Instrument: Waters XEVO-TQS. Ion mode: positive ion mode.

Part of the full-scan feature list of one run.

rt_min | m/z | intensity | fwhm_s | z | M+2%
0.87 | 384.561 | 1.7e7 | 8 | - | -
0.87 | 160.834 | 5.2e6 | 33 | - | -
0.87 | 160.898 | 4.4e6 | 43 | - | -
0.87 | 110.179 | 4.2e6 | 27 | - | -
0.87 | 74.123 | 4.0e6 | 22 | - | -
0.90 | 109.730 | 4.4e6 | 20 | - | -
0.90 | 250.483 | 4.2e6 | 12 | - | -
0.93 | 120.105 | 4.2e7 | 12 | - | -
0.93 | 120.041 | 4.0e7 | 18 | - | -
0.93 | 120.169 | 3.9e7 | 12 | - | -
0.93 | 119.913 | 3.7e7 | 12 | - | -
0.93 | 119.977 | 3.7e7 | 18 | - | -
0.93 | 120.233 | 3.6e7 | 16 | - | -
0.93 | 166.085 | 3.2e7 | 10 | - | -
0.93 | 120.297 | 3.1e7 | 20 | - | -
0.93 | 119.785 | 3.1e7 | 18 | - | -
0.93 | 165.957 | 3.1e7 | 10 | - | -
0.93 | 119.849 | 2.9e7 | 18 | - | -
0.93 | 166.149 | 2.9e7 | 16 | - | -
0.93 | 119.657 | 2.9e7 | 12 | - | -
0.93 | 165.893 | 2.9e7 | 12 | - | -
0.93 | 165.764 | 2.8e7 | 16 | - | -
0.93 | 165.829 | 2.8e7 | 12 | - | -
0.93 | 166.277 | 2.8e7 | 12 | - | -
0.93 | 166.021 | 2.8e7 | 10 | - | -
0.93 | 165.636 | 2.7e7 | 8 | - | -
0.93 | 120.361 | 2.7e7 | 12 | - | -
0.93 | 119.721 | 2.6e7 | 18 | - | -
0.93 | 166.213 | 2.5e7 | 20 | - | -
0.93 | 165.700 | 2.2e7 | 16 | - | -
0.93 | 119.593 | 2.1e7 | 16 | - | -
0.93 | 166.341 | 1.9e7 | 16 | - | -
0.93 | 166.405 | 1.7e7 | 14 | - | -
0.93 | 120.425 | 1.6e7 | 16 | - | -
0.93 | 119.529 | 1.5e7 | 14 | - | -
0.93 | 165.572 | 1.4e7 | 20 | - | -
0.93 | 100.124 | 1.1e7 | 31 | - | -
0.93 | 166.469 | 1.1e7 | 12 | - | -
0.93 | 120.489 | 1.0e7 | 10 | - | -
0.93 | 99.996 | 9.8e6 | 24 | - | -
